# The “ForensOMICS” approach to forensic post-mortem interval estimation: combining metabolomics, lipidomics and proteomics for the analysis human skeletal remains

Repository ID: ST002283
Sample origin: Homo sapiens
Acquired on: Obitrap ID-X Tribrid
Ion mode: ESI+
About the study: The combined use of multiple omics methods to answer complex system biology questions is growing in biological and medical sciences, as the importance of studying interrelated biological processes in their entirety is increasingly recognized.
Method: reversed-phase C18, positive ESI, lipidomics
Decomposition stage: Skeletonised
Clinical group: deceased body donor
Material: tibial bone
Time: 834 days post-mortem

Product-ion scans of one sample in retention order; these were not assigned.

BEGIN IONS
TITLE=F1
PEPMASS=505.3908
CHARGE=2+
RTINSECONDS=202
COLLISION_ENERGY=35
102.0674 8
117.0909 8
133.0858 100
134.0892 7
155.0989 8
173.4610 14
177.1120 48
199.1253 14
221.1383 32
265.1648 7
283.1754 7
362.2227 32
362.7248 14
503.3069 14
547.3329 13
591.3596 12
635.3845 10
652.4117 9
END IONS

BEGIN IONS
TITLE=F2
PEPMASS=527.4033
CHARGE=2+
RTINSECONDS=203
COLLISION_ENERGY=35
102.0672 10
117.0908 8
133.0857 100
134.0891 13
173.4608 61
177.1120 44
199.1250 13
221.1382 18
327.2015 11
384.2361 22
384.7375 8
510.4075 14
518.8879 8
547.3317 8
591.3572 11
635.3858 8
652.4099 11
860.6686 8
END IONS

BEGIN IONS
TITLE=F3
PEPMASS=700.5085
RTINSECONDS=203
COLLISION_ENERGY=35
89.0600 20
91.8751 8
95.0860 8
109.8876 8
133.0867 29
201.1008 9
254.9147 11
260.7880 9
287.2808 9
330.9571 9
601.4399 12
646.7455 10
700.5112 100
END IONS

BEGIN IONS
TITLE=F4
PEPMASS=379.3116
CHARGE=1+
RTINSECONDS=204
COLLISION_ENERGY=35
147.3579 1
173.4559 1
173.4654 1
182.0836 7
195.0916 2
379.3115 100
END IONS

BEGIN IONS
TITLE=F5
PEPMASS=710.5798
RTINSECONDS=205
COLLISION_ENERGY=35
86.0969 100
132.1028 7
199.1820 12
200.1660 5
227.1771 10
245.1878 66
308.2607 6
358.2734 9
393.3516 41
421.3466 37
438.3737 4
439.3570 15
506.4358 5
524.4468 4
534.4317 6
552.4417 41
637.5319 13
665.5270 30
END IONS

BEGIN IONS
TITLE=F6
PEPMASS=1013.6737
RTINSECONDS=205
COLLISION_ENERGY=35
146.1730 5
176.1956 6
211.1505 8
227.2345 7
293.8340 7
438.4699 7
631.8475 8
722.5167 7
829.4760 9
1013.6834 100
END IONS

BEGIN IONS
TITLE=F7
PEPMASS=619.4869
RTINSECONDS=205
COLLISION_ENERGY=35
115.0525 12
144.0807 24
160.9877 13
184.0737 25
206.0632 16
220.9210 14
413.1493 15
436.3713 13
547.5088 14
556.7941 14
601.5704 24
619.4902 100
END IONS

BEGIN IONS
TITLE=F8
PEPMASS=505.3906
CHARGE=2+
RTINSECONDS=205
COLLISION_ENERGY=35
133.0858 100
134.0889 7
173.4604 46
177.1121 56
199.1251 23
221.1384 36
239.1487 7
341.3424 7
362.2227 38
362.7242 13
459.2817 7
503.3071 15
547.3325 19
564.3590 10
591.3592 16
635.3852 13
652.4122 8
816.6436 7
END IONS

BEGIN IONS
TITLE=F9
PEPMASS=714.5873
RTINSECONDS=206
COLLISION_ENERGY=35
96.8832 81
143.1728 91
146.0097 92
261.8267 87
396.3364 99
649.8149 100
END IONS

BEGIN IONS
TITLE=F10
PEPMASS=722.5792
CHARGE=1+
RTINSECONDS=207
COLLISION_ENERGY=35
86.0969 100
132.1025 7
185.1663 13
213.1609 6
227.1767 6
231.1720 83
306.2805 6
334.2768 10
344.2571 16
419.3671 57
447.3621 51
464.3866 8
465.3731 11
546.4296 10
564.4407 32
578.4576 17
649.5320 16
677.5263 41
END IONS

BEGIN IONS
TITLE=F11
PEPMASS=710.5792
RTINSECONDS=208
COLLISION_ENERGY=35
86.0970 100
132.1028 4
199.1819 12
200.1657 6
227.1772 8
245.1879 74
264.2703 5
308.2612 7
358.2732 8
393.3519 34
421.3466 32
438.3730 4
439.3570 10
506.4362 5
534.4320 7
552.4422 44
637.5312 14
665.5273 24
END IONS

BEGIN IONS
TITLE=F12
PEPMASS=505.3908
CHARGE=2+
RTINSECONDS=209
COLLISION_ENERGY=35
133.0857 100
134.0893 19
143.8954 11
173.4552 26
173.4646 47
177.1120 45
185.6877 11
199.1254 18
221.1380 21
340.3000 12
357.2987 14
362.2225 20
362.7246 17
386.5935 11
497.3759 11
503.3055 11
547.3331 15
894.3348 12
END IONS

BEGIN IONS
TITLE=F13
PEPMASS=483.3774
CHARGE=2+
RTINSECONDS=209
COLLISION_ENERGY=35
117.0908 10
133.0858 100
134.0893 7
173.4537 8
173.4604 46
177.1120 58
199.1253 20
221.1385 25
243.1516 8
283.1751 22
284.1786 11
340.2100 27
340.7114 11
459.2810 18
466.3828 33
503.3083 12
547.3330 16
591.3606 12
END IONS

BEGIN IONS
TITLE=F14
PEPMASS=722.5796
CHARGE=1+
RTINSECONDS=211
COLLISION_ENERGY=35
86.0969 100
113.0835 23
194.9260 26
231.1719 100
240.2391 28
344.2567 25
376.8171 25
419.3676 69
447.3609 62
465.3693 36
520.8904 28
564.4408 54
578.4592 38
587.8413 28
610.5665 27
677.5244 51
END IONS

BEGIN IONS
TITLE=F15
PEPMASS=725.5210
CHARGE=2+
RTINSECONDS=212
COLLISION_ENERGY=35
133.0857 38
134.0892 7
156.8350 8
173.4630 100
177.1119 22
202.8936 8
219.3644 7
233.3442 8
242.8507 7
351.3811 13
406.4948 8
455.7455 8
456.5710 9
637.3226 8
973.0983 10
979.1812 10
1121.1530 9
1167.3392 10
END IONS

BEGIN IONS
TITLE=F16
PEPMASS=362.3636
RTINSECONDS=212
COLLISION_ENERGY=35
72.0086 35
89.0174 41
118.9815 38
151.9317 40
164.9203 100
221.1067 39
266.8927 55
293.6870 44
294.8784 45
303.7430 42
305.7007 40
316.8690 46
END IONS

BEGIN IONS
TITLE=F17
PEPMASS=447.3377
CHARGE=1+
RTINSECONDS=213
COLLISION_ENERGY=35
67.9639 1
191.0965 1
232.9857 1
237.1019 7
247.0864 1
249.1018 2
316.9415 1
324.9848 1
378.3060 1
378.8415 2
401.3610 2
429.3564 2
447.3373 100
END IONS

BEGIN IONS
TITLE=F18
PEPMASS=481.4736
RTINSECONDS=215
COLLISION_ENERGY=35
70.0650 7
89.0596 5
124.1119 2
133.0860 5
227.1099 2
282.9045 2
350.8940 3
363.8130 2
464.4049 5
481.4741 100
END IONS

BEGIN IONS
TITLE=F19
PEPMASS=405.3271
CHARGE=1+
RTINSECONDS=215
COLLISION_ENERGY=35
182.0835 4
195.0915 7
214.9174 2
232.9277 4
246.9384 2
281.2246 2
341.1617 2
354.0979 2
367.8966 3
405.3271 100
END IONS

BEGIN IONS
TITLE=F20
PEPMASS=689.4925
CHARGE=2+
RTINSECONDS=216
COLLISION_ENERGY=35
132.1021 8
133.0857 9
173.4612 100
199.1802 10
200.1643 7
215.0352 8
245.1857 52
269.2117 9
312.2362 8
358.2696 8
386.2053 8
419.3636 28
424.5121 8
447.3580 34
578.4520 33
627.2435 9
663.5397 13
691.5339 29
END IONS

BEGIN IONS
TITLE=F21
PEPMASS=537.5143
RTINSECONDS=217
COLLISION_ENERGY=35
71.0854 1
89.0596 2
105.0698 1
122.8839 1
129.8696 1
130.1746 1
133.0856 1
174.9727 1
194.9611 1
199.1254 1
363.4214 1
381.8309 1
537.5138 100
END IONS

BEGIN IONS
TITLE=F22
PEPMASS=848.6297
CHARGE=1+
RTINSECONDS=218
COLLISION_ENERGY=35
92.0103 25
102.8836 35
119.0840 36
119.9367 37
127.9496 36
131.8335 37
133.0857 100
142.0917 37
145.0191 43
154.8654 61
154.8723 42
253.2938 55
256.0019 51
282.1783 61
397.7122 58
636.5817 55
809.1271 68
END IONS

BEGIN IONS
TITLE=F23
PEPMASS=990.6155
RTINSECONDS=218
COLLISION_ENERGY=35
126.8894 61
131.0707 80
133.0857 87
154.1632 72
154.8105 78
159.0918 95
167.8271 79
196.1149 97
233.9872 78
552.0224 92
664.0197 95
750.3266 100
END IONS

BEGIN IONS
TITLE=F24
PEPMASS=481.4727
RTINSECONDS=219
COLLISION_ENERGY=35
74.9370 3
86.1153 3
89.0597 3
92.0489 3
151.1997 3
282.9042 4
295.0630 3
332.9346 3
378.7599 3
468.8591 3
472.5431 3
481.4740 100
END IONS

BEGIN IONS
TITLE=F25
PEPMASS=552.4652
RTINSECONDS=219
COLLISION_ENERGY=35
80.1103 34
83.0855 54
85.1010 100
89.0595 85
97.1012 44
263.7925 30
264.2694 57
347.3751 31
409.2468 38
437.4690 62
482.3803 41
523.6313 29
534.4874 53
535.4547 34
END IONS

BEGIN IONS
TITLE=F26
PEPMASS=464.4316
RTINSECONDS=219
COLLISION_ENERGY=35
71.0853 74
77.0541 50
85.1011 84
89.0596 100
128.1228 51
131.1674 50
133.0858 64
149.0232 88
171.0232 51
177.1117 67
227.8643 51
228.7707 48
274.8148 60
333.9938 55
358.1061 52
419.3765 64
END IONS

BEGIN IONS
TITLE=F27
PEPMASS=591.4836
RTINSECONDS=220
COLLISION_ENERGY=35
129.1022 100
289.8308 29
364.3216 87
463.9837 33
517.5107 51
573.5341 66
END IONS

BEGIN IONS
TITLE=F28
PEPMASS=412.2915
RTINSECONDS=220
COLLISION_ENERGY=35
87.0440 100
88.0607 51
129.9706 63
182.9774 53
224.8676 48
391.8770 49
END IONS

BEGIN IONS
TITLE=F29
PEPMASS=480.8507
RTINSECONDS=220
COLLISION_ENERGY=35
70.0650 63
89.0597 87
90.9765 54
96.8933 33
108.1377 35
133.0863 59
149.8150 36
239.1487 100
245.8224 42
282.9037 90
350.8916 53
463.3999 70
END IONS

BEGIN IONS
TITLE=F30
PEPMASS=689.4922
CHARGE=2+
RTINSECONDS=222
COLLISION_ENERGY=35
147.3408 23
147.3498 25
147.3594 43
147.3692 19
147.3798 16
173.4611 100
184.0732 18
231.1698 17
245.1854 17
433.3783 17
461.3727 17
521.8784 17
578.4497 22
691.5421 35
691.6158 51
892.8256 16
1316.8513 16
1374.6982 19
END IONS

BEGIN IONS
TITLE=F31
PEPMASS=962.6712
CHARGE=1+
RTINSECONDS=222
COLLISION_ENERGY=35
133.0858 100
177.1118 56
195.8424 39
219.0960 36
364.3681 46
416.1772 43
449.3612 45
476.1450 49
528.3031 56
559.3215 48
END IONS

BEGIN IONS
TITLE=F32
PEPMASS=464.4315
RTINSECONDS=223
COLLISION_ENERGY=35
71.0855 30
74.0963 100
85.1012 36
89.0595 76
108.1256 25
111.1034 28
133.0857 48
149.0230 67
173.8713 26
195.1226 43
384.4587 34
END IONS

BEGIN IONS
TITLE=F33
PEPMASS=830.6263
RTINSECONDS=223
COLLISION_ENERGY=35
91.8849 50
94.0622 59
124.0780 60
143.0035 81
159.1443 85
231.8231 100
337.6541 97
END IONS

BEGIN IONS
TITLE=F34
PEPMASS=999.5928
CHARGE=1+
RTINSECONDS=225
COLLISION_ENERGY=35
111.0640 2
111.0688 2
487.3279 1
505.3389 1
622.3984 2
636.4124 3
668.4042 3
682.4222 2
769.4645 2
783.4813 4
815.4700 4
829.4883 2
837.3119 1
882.5489 6
896.5648 5
928.5551 6
981.5778 1
999.5930 100
END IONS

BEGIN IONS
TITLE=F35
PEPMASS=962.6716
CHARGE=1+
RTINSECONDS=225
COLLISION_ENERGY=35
109.1260 7
136.0639 10
172.9185 11
218.1489 12
224.9076 14
305.2355 13
307.3337 16
400.4253 14
500.0725 13
947.7253 15
962.6697 100
END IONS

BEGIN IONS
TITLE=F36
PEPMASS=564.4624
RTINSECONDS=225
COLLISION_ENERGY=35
89.0596 72
99.9745 27
104.1068 62
133.0858 49
173.8613 27
177.1112 29
211.1318 28
293.2114 100
311.2229 38
363.9831 28
393.8954 28
END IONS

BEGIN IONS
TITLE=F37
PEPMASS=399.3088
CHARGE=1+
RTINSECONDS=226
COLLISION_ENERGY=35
71.9398 1
225.0005 1
246.0186 1
300.8535 1
399.3083 100
END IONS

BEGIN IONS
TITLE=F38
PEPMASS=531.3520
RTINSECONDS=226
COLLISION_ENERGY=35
98.0373 5
102.0325 5
130.0651 12
155.1463 5
158.0602 10
176.0567 5
229.1558 5
268.1347 6
366.3178 11
382.3120 19
401.2671 6
448.1562 8
513.3484 8
531.3510 100
END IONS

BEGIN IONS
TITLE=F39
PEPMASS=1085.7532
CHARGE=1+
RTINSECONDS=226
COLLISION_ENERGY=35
117.8889 1
189.8159 1
230.2904 2
258.2364 2
271.7250 1
272.7000 2
285.0941 1
333.6823 1
390.6900 2
409.3664 1
594.0325 1
700.1837 2
1085.7542 100
END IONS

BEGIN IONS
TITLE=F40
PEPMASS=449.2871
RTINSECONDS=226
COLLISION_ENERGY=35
89.0597 11
90.9765 23
123.1241 7
137.0334 7
381.2998 17
388.2378 7
431.4369 9
449.2886 100
END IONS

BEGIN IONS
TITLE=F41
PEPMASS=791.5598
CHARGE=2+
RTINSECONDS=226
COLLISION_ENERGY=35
147.3388 3
147.3486 4
147.3586 7
147.3681 2
147.3787 4
152.8862 2
161.2207 2
163.1358 3
173.4618 18
212.3994 2
240.2787 2
313.8060 3
375.8064 3
406.9839 3
532.4381 3
793.4929 13
793.5521 100
1542.0011 3
END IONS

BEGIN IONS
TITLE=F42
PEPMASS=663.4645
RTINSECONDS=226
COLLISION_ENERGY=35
81.0653 1
106.9296 1
156.1069 1
168.1810 1
178.8203 1
327.0786 1
351.1452 1
383.1427 2
439.2054 3
495.2690 5
551.3301 2
607.3938 3
663.4688 100
END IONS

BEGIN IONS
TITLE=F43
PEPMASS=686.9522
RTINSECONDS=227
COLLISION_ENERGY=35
87.0438 1
89.0596 2
95.8636 1
133.0858 1
169.8113 1
182.1463 1
325.0700 1
325.2503 1
370.3412 1
456.2745 1
686.9514 100
END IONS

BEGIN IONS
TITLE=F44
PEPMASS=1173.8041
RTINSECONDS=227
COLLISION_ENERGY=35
109.0167 1
111.9127 1
114.1078 1
132.9365 1
133.1166 1
133.9902 1
241.1920 2
261.8262 2
307.7761 2
326.8582 2
380.8788 2
507.6733 2
705.9501 2
790.9607 2
1173.8053 100
END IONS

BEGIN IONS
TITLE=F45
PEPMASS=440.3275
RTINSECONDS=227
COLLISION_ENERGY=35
376.3196 16
404.3506 100
440.3256 8
END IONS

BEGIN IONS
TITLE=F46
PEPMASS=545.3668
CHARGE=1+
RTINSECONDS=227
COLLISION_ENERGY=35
352.2696 2
393.4856 2
425.1523 3
443.1636 6
444.1265 2
487.3620 5
527.4944 3
545.3652 100
END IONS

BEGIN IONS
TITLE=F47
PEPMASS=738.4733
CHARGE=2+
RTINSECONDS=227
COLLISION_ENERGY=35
147.3332 1
147.3426 1
147.3526 2
147.3625 2
147.3728 1
173.4598 6
303.1105 1
410.2970 1
458.3402 1
531.4750 1
655.3904 2
668.9998 1
697.3560 1
738.4678 100
1437.9431 11
1438.9457 4
1453.9355 7
1454.9518 3
END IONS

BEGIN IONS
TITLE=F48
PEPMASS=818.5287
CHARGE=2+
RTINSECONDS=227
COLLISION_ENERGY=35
137.3576 1
173.4639 5
184.0728 1
246.3826 1
295.8160 1
460.3775 1
612.2518 1
647.9144 1
672.5603 1
695.4103 1
699.4656 1
801.6096 1
818.5264 100
842.0814 1
868.6426 1
1429.0267 1
1614.0596 10
1615.0583 4
END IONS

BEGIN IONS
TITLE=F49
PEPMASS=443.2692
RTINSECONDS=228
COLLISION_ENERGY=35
275.1089 6
323.2255 59
341.2362 100
359.2466 7
377.3233 10
392.8279 7
397.2630 15
405.3534 71
410.8319 8
443.2657 21
END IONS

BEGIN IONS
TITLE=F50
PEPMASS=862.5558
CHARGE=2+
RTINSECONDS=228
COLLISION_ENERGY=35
173.4566 18
173.4662 14
188.3213 3
209.5255 3
279.4105 4
288.3159 3
324.2413 4
373.8768 3
377.3446 3
610.7029 4
625.4184 3
810.2860 4
862.5537 100
1011.0702 4
1037.7461 4
1699.1965 4
1702.1173 14
1703.1191 19
END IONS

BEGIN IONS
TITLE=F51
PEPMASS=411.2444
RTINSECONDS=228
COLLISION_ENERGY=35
74.0692 12
99.8714 13
307.1345 17
308.8762 14
309.1519 26
311.1670 40
312.2691 13
312.8519 19
329.1773 100
330.8639 29
340.8580 37
347.1900 14
368.8436 17
386.8532 19
388.1150 14
END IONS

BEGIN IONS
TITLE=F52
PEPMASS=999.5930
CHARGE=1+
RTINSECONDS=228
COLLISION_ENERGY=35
111.0638 1
111.0688 2
505.3409 1
521.2366 1
535.2534 1
622.3977 2
636.4141 1
668.4033 3
769.4652 4
783.4815 2
815.4722 4
829.4897 2
882.5500 4
896.5641 3
928.5555 7
942.5716 1
999.5922 100
END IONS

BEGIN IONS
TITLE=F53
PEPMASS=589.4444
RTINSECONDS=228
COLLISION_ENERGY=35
84.8985 20
85.0287 20
307.3109 100
356.3955 16
384.3178 20
451.8832 19
530.1970 19
531.3858 38
545.3663 25
END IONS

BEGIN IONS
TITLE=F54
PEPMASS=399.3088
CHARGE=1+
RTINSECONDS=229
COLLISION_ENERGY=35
85.1012 1
101.0591 1
124.9724 1
296.2943 2
333.2478 1
355.1455 1
399.3085 100
END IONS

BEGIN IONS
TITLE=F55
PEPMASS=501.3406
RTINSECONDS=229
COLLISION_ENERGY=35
117.0913 2
131.8353 2
175.1319 2
244.0503 2
319.1366 4
375.7387 2
411.1549 2
442.1273 5
443.1271 7
443.3340 3
461.1374 2
501.3401 100
END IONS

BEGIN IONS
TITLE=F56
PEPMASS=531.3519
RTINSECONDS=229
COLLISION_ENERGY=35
73.1018 8
172.1850 8
243.7760 7
472.7023 8
473.3440 10
477.6555 8
531.3497 100
END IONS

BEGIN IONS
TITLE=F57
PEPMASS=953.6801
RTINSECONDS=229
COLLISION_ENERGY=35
98.9007 1
105.9660 2
133.0856 3
178.0190 2
180.0093 2
220.0090 2
235.8659 2
254.8679 3
280.2605 3
299.0919 3
395.7487 3
493.2524 4
571.9772 3
660.8063 3
781.0151 3
800.4225 3
953.6733 100
END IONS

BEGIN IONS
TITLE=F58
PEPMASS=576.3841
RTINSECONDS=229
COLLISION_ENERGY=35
85.9539 10
87.0438 10
89.0596 37
98.0114 10
121.0644 12
133.0858 25
207.9747 11
252.1070 10
277.2159 23
295.2266 12
447.2584 12
558.4528 16
559.3842 26
576.3756 100
END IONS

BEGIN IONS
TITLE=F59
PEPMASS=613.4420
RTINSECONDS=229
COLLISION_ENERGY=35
82.1168 8
89.0596 12
102.8652 7
115.9333 7
133.0856 10
173.0651 7
211.9830 8
250.2864 8
291.2404 8
424.1098 7
613.4470 100
END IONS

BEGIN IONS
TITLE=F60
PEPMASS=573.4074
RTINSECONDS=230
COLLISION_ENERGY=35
105.1126 59
133.0858 69
226.7973 73
228.9424 53
282.9383 57
426.7985 100
518.6511 71
561.4403 61
END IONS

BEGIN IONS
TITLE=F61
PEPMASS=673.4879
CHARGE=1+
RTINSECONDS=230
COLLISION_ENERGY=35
89.0595 4
237.1208 3
444.3643 11
489.3665 8
490.3702 19
515.4025 4
530.3920 4
531.3953 12
543.3974 3
560.4037 22
561.4066 100
644.4801 21
END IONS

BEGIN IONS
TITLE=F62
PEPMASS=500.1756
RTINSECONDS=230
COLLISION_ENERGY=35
117.0908 15
135.9040 6
152.9467 6
164.9545 5
171.8520 5
183.1715 6
207.9710 6
313.2048 20
385.1361 16
403.1447 8
439.4672 6
441.1250 100
450.8183 5
459.1362 13
482.3134 15
500.1730 9
END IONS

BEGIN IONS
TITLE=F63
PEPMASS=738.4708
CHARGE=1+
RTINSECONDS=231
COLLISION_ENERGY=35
152.1309 1
162.9511 1
212.0108 1
327.3801 1
679.3758 1
738.4679 100
END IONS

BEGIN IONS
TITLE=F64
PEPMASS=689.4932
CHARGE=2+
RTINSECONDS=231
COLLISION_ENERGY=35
133.0857 4
173.4613 53
184.0731 7
203.7692 4
221.1391 5
299.8741 3
343.7815 3
415.4346 4
424.7810 3
631.4092 5
645.0270 6
691.4688 100
691.6055 5
702.4822 4
730.5474 4
758.2989 3
1005.6189 4
1096.1046 4
END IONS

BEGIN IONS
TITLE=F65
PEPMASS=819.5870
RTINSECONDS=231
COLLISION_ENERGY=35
89.0595 6
91.0052 5
100.0507 4
103.9637 4
109.1009 5
112.0272 5
117.9516 4
124.0003 5
127.1323 4
144.8544 6
163.9961 7
259.7693 7
284.8196 7
287.7339 6
342.2596 7
459.8889 7
785.0257 8
819.5971 100
END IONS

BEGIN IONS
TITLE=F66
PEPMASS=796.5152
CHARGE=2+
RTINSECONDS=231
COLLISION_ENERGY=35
147.3439 1
147.3537 2
147.3631 2
147.3737 1
173.4544 1
173.4636 5
227.1996 3
270.5754 1
380.4240 1
613.4743 3
634.7219 1
737.4711 1
771.6741 1
796.5120 100
1271.6479 1
1402.2455 1
1570.0186 8
1571.0220 4
END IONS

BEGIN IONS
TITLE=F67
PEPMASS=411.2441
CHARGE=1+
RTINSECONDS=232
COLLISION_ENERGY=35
87.9215 32
95.0854 48
105.0696 35
128.0697 40
148.1097 42
162.1410 37
311.1671 52
329.1779 100
330.8645 39
352.1943 46
358.8672 51
403.0154 35
END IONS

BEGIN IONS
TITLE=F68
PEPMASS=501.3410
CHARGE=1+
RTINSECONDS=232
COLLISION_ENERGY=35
70.9768 1
88.0753 2
204.2323 1
223.7422 1
319.1366 3
437.3909 2
443.3342 2
501.3401 100
END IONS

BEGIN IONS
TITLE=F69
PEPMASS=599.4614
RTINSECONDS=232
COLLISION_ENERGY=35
83.0853 5
95.0854 10
97.1010 11
99.0638 6
120.0231 6
133.0856 5
165.1632 6
245.2266 8
263.2368 17
266.1943 5
299.2581 11
383.8492 6
398.0716 5
450.1378 6
492.5284 5
496.7202 5
599.4639 100
END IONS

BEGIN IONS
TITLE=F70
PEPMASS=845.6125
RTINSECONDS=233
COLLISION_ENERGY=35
90.1254 9
91.9881 8
97.8605 8
100.9060 8
156.0880 12
184.0735 26
310.7369 14
325.7260 14
328.1113 15
376.7432 16
591.9170 15
620.2938 16
785.8657 17
845.6130 100
END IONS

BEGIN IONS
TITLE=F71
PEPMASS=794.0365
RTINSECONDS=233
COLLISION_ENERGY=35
89.0597 46
91.1153 49
119.0779 49
147.8821 65
151.0993 65
220.7554 70
233.0369 86
243.3088 71
252.1142 78
318.0433 100
435.1082 92
456.9028 81
499.1673 84
592.0626 82
593.0483 86
649.8729 93
END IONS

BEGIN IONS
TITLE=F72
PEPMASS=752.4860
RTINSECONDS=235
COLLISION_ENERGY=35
86.0965 41
93.9217 50
134.0543 60
143.9365 75
150.0013 66
174.9596 72
227.2000 81
242.8347 72
360.1236 80
361.0341 94
466.0792 99
544.5237 78
583.3908 82
610.6739 86
734.5936 100
END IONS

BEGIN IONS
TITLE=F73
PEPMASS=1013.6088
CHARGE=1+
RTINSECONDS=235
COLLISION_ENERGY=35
351.1322 1
464.2160 1
473.3506 1
501.3456 1
519.3559 4
535.2533 1
636.4135 4
681.4354 1
682.4186 6
783.4816 6
811.4774 1
828.5020 1
829.4868 8
896.5643 7
941.5878 1
942.5703 12
1013.6071 100
END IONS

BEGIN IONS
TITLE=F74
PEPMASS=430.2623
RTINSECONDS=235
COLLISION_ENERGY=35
79.0573 6
107.9700 6
139.1380 5
228.9963 6
240.9380 6
281.8776 6
310.8502 7
358.3083 100
400.9646 6
430.2617 6
END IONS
